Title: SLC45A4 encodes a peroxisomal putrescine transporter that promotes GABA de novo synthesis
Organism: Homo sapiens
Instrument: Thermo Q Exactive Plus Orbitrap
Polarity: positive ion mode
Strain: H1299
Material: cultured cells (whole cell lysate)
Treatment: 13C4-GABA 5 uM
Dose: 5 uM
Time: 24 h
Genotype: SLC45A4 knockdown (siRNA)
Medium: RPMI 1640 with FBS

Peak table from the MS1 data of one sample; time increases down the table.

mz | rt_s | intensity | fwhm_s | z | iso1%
342.354 | 82 | 6.6e4 | 3 | - | -
868.652 | 82 | 5.4e4 | 2 | - | -
256.299 | 83 | 1.1e5 | 5 | - | -
650.438 | 83 | 9.2e4 | 4 | - | -
713.711 | 83 | 6.6e4 | 2 | - | -
388.342 | 83 | 6.6e4 | 6 | - | -
344.330 | 83 | 6.0e4 | 4 | - | -
625.659 | 83 | 6.0e4 | 3 | - | -
206.147 | 83 | 5.1e4 | 2 | - | -
330.336 | 83 | 5.0e4 | 3 | - | -
192.138 | 83 | 4.9e4 | 3 | - | -
291.252 | 83 | 4.7e4 | 3 | - | -
198.185 | 83 | 4.5e4 | 2 | - | -
358.367 | 83 | 1.0e5 | 4 | - | -
359.164 | 83 | 6.4e4 | 2 | - | -
313.333 | 83 | 6.4e4 | 4 | - | -
282.279 | 83 | 5.5e4 | 3 | - | -
678.470 | 83 | 5.4e4 | 3 | - | -
191.128 | 83 | 5.2e4 | 4 | - | -
175.090 | 83 | 4.3e4 | 3 | - | -
701.557 | 83 | 1.7e5 | 4 | - | -
675.542 | 83 | 1.1e5 | 4 | 1 | 41
117.091 | 83 | 4.5e4 | 8 | - | -
725.556 | 84 | 1.4e5 | 5 | - | -
904.588 | 84 | 1.0e5 | 3 | 1 | 56
413.783 | 84 | 5.6e4 | 6 | - | -
263.031 | 84 | 1.5e5 | 18 | - | -
304.285 | 84 | 1.1e5 | 4 | - | -
689.558 | 84 | 7.5e4 | 3 | - | -
530.287 | 84 | 5.9e4 | 3 | - | -
902.573 | 84 | 5.3e4 | 2 | - | -
820.645 | 84 | 4.8e4 | 3 | - | -
115.075 | 84 | 4.0e4 | 5 | - | -
400.772 | 84 | 5.9e4 | 5 | - | -
524.335 | 84 | 5.5e4 | 3 | - | -
252.188 | 84 | 5.0e4 | 3 | - | -
316.001 | 85 | 2.2e5 | 20 | - | -
496.339 | 85 | 2.0e5 | 5 | 1 | 34
522.355 | 85 | 1.4e5 | 4 | 1 | 37
250.177 | 85 | 6.9e4 | 6 | - | -
